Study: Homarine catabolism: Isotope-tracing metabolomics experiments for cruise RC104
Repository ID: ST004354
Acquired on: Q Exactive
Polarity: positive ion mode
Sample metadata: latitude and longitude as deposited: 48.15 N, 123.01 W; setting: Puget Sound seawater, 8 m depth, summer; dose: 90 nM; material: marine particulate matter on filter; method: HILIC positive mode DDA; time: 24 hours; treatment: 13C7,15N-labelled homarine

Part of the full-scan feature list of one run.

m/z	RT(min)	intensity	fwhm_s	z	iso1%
428.2639	2.39	1.5e4	6	-	-
218.1385	2.39	1.4e4	12	-	-
374.2168	2.39	1.4e4	8	-	-
152.1069	2.39	1.4e4	40	-	-
243.1702	2.39	1.4e4	19	-	-
446.2604	2.39	1.3e4	5	-	-
316.1751	2.39	1.2e4	15	-	-
244.1177	2.39	1.2e4	35	-	-
352.1862	2.39	1.2e4	5	-	-
200.1280	2.39	1.2e4	11	-	-
246.1698	2.39	1.1e4	50	-	-
230.1384	2.39	1.1e4	14	-	-
197.0807	2.39	1.0e4	5	-	-
166.0498	2.39	9.7e3	55	-	-
141.0909	2.39	9.7e3	16	-	-
198.1123	2.39	9.1e3	38	-	-
219.1225	2.41	3.9e4	5	-	-
292.1387	2.41	3.7e4	7	-	-
206.1386	2.41	3.6e4	7	-	-
144.1018	2.41	2.8e4	53	-	-
408.2223	2.41	2.7e4	7	-	-
328.1599	2.41	2.7e4	5	-	-
301.1043	2.41	2.6e4	4	-	-
254.1595	2.41	2.5e4	8	-	-
264.1076	2.41	2.3e4	7	-	-
154.0861	2.41	2.2e4	8	-	-
380.1913	2.41	2.0e4	4	-	-
364.1962	2.41	2.0e4	5	-	-
260.1603	2.41	1.8e4	7	-	-
423.2233	2.41	1.7e4	5	-	-
127.0866	2.41	1.6e4	15	-	-
174.0549	2.41	1.5e4	9	-	-
142.0862	2.41	1.4e4	27	-	-
128.0706	2.41	1.4e4	52	-	-
234.1334	2.41	1.3e4	8	-	-
138.0661	2.41	1.3e4	125	-	-
172.0967	2.41	1.3e4	79	-	-
190.0497	2.41	9.7e3	79	-	-
101.1077	2.43	2.1e4	12	-	-
138.0548	2.43	1.7e4	92	-	-
156.9905	2.43	1.7e4	37	-	-
283.1509	2.43	1.7e4	16	-	-
160.0967	2.43	9.2e3	33	-	-
170.1174	2.46	3.1e4	14	-	-
165.0676	2.46	2.9e4	40	-	-
180.0443	2.46	2.7e4	47	-	-
233.1858	2.46	1.8e4	7	-	-
165.0701	2.46	1.4e4	56	-	-
83.0658	2.46	1.3e4	17	-	-
143.0484	2.46	1.1e4	27	-	-
122.0064	2.48	1.5e4	40	-	-
113.0711	2.48	9.3e3	41	-	-
270.1545	2.48	9.0e3	12	-	-
213.0939	2.48	8.0e3	18	-	-
86.0799	2.51	7.8e3	191	-	-
116.1265	2.51	7.6e3	192	-	-
86.0843	2.53	1.5e4	48	-	-
120.9724	2.53	1.2e4	25	-	-
96.0641	2.53	7.8e3	202	-	-
445.1643	2.53	7.0e3	12	-	-
298.0965	2.56	2.2e4	30	-	-
223.1174	2.56	2.0e4	16	-	-
302.1707	2.56	1.3e4	25	-	-
256.0587	2.56	1.1e4	90	-	-
168.9459	2.56	1.0e4	53	-	-
106.9718	2.56	9.7e3	145	-	-
110.0715	2.56	8.7e3	108	-	-
109.0763	2.56	8.4e3	202	-	-
139.0865	2.56	7.2e3	42	-	-
147.9836	2.58	8.5e3	79	-	-
235.9127	2.58	7.7e3	25	-	-
144.9273	2.61	4.0e4	143	-	-
284.1278	2.61	1.4e4	24	-	-
212.0326	2.61	1.2e4	82	-	-
147.9592	2.61	9.5e3	149	-	-
137.9837	2.61	8.2e3	89	-	-
216.0959	2.61	7.8e3	55	-	-
175.0964	2.63	3.2e4	47	-	-
166.0461	2.63	1.8e4	47	-	-
279.0949	2.66	9.9e3	22	-	-
162.9843	2.66	8.9e3	46	-	-
228.1440	2.68	1.5e4	43	-	-
186.9439	2.68	1.2e4	37	-	-
87.0445	2.68	1.1e4	38	-	-
84.0579	2.71	3.6e4	12	-	-
89.0714	2.71	2.9e4	34	-	-
210.1335	2.71	2.2e4	50	-	-
165.0399	2.73	2.4e4	24	-	-
274.0566	2.73	6.7e3	37	-	-
79.0218	2.76	8.0e3	25	-	-
114.0664	2.76	7.8e3	15	-	-
213.0942	2.76	7.0e3	16	-	-
169.0970	2.76	6.9e3	42	-	-
146.0599	2.81	1.0e4	34	-	-
95.0495	2.83	8.9e3	52	-	-
126.0547	2.83	8.1e3	8	-	-
140.0705	2.83	7.0e3	33	-	-
215.0882	2.85	8.6e3	89	-	-
185.1032	2.88	4.3e4	30	-	-
94.0530	2.88	1.2e4	226	-	-
230.1609	2.88	7.4e3	33	-	-
160.9013	2.88	7.2e3	61	-	-
84.0579	2.91	3.4e4	14	-	-
127.0503	2.91	6.9e3	46	-	-
83.0659	2.93	1.3e4	25	-	-
83.0559	2.93	1.2e4	24	-	-
124.0412	2.96	1.4e4	38	-	-
97.0400	3.00	3.6e4	37	-	-
167.0926	3.03	1.6e4	27	-	-
126.0550	3.03	1.0e4	19	-	-
62.9824	3.05	3.4e4	147	-	-
148.0965	3.05	1.1e4	10	-	-
213.0937	3.10	6.9e3	19	-	-
121.0887	3.13	7.1e3	174	-	-
125.0379	3.20	1.5e4	6	-	-
166.0611	3.20	1.1e4	34	-	-
155.0337	3.28	1.2e4	27	-	-
246.0363	3.28	7.3e3	65	-	-
354.3362	3.28	7.3e3	138	-	-
262.1435	3.32	9.0e3	87	-	-
153.1021	3.35	3.0e4	39	-	-
148.0965	3.35	8.1e3	22	-	-
216.0956	3.38	7.6e3	46	-	-
192.1229	3.38	7.4e3	80	-	-
136.9708	3.38	7.2e3	162	-	-
213.0939	3.40	7.4e3	30	-	-
125.0379	3.42	1.6e4	87	-	-
140.0817	3.42	8.8e3	38	-	-
166.1073	3.42	7.2e3	69	-	-
142.0974	3.47	3.3e4	27	-	-
229.1909	3.47	7.1e3	70	-	-
150.0773	3.50	9.2e3	27	-	-
126.0775	3.50	7.6e3	51	-	-
152.0566	3.50	6.9e3	33	-	-
188.0242	3.50	6.7e3	121	-	-
82.0657	3.52	2.6e4	31	-	-
270.1544	3.52	8.8e3	37	-	-
233.1858	3.52	7.3e3	46	-	-
74.0607	3.55	1.5e4	76	-	-
83.0559	3.55	1.3e4	12	-	-
211.1073	3.55	8.5e3	13	-	-
304.2842	3.55	8.0e3	164	-	-
181.1698	3.55	7.5e3	159	-	-
278.2023	3.55	7.2e3	133	-	-
122.0431	3.57	9.6e3	25	-	-
102.1280	3.57	7.9e3	71	-	-
134.0811	3.57	7.1e3	36	-	-
213.0944	3.60	9.9e3	15	-	-
240.1441	3.60	9.0e3	19	-	-
296.0453	3.60	7.7e3	184	-	-
111.0555	3.62	2.4e4	40	-	-
223.1174	3.62	2.0e4	34	-	-
143.1542	3.62	1.4e4	136	-	-
221.0952	3.62	1.4e4	39	-	-
84.0579	3.70	3.4e4	6	-	-
205.1069	3.70	1.4e4	28	-	-
137.0587	3.70	7.5e3	43	-	-
141.0657	3.72	1.1e4	33	-	-
168.0654	3.72	8.6e3	38	-	-
253.1061	3.77	1.8e4	31	-	-
165.0677	3.80	1.8e4	25	-	-
131.0564	3.82	2.5e4	25	-	-
176.0916	3.82	7.9e3	32	-	-
130.0531	3.84	7.9e3	28	-	-
241.9315	3.84	7.0e3	25	-	-
225.1959	3.84	6.8e3	79	-	-
127.0493	3.87	1.6e4	21	-	-
162.0702	3.87	1.2e4	23	-	-
125.0364	3.89	1.8e4	29	-	-
215.0889	3.92	9.8e3	58	-	-
126.0397	3.92	7.4e3	22	-	-
128.0464	3.94	2.5e4	23	-	-
156.9541	3.94	2.0e4	26	-	-
98.0604	3.94	7.5e3	61	-	-
215.1389	3.97	1.1e4	44	-	-
216.0601	3.97	8.5e3	34	-	-
245.0952	3.99	6.9e3	139	-	-
260.1602	4.02	2.5e4	101	-	-
253.1178	4.02	1.2e4	31	-	-
290.1707	4.02	1.0e4	41	-	-
213.1385	4.02	7.7e3	150	-	-
251.1057	4.04	6.7e3	34	-	-
216.0959	4.09	8.4e3	24	-	-
223.1074	4.11	1.1e4	32	-	-
240.1704	4.11	7.8e3	126	-	-
206.0671	4.14	8.8e3	28	-	-
213.0944	4.16	8.0e3	37	-	-
84.0579	4.19	3.9e4	31	-	-
226.1283	4.19	3.2e4	29	-	-
127.0325	4.19	2.1e4	35	-	-
118.1228	4.19	7.2e3	38	-	-
211.1076	4.21	9.9e3	40	-	-
276.1075	4.24	1.8e4	34	-	-
194.0672	4.26	1.4e4	25	-	-
112.0508	4.29	2.1e4	60	-	-
199.1109	4.29	1.9e4	29	-	-
321.1652	4.31	9.6e3	44	-	-
215.0887	4.31	9.0e3	15	-	-
131.1624	4.31	6.7e3	156	-	-
176.0351	4.34	1.5e4	29	-	-
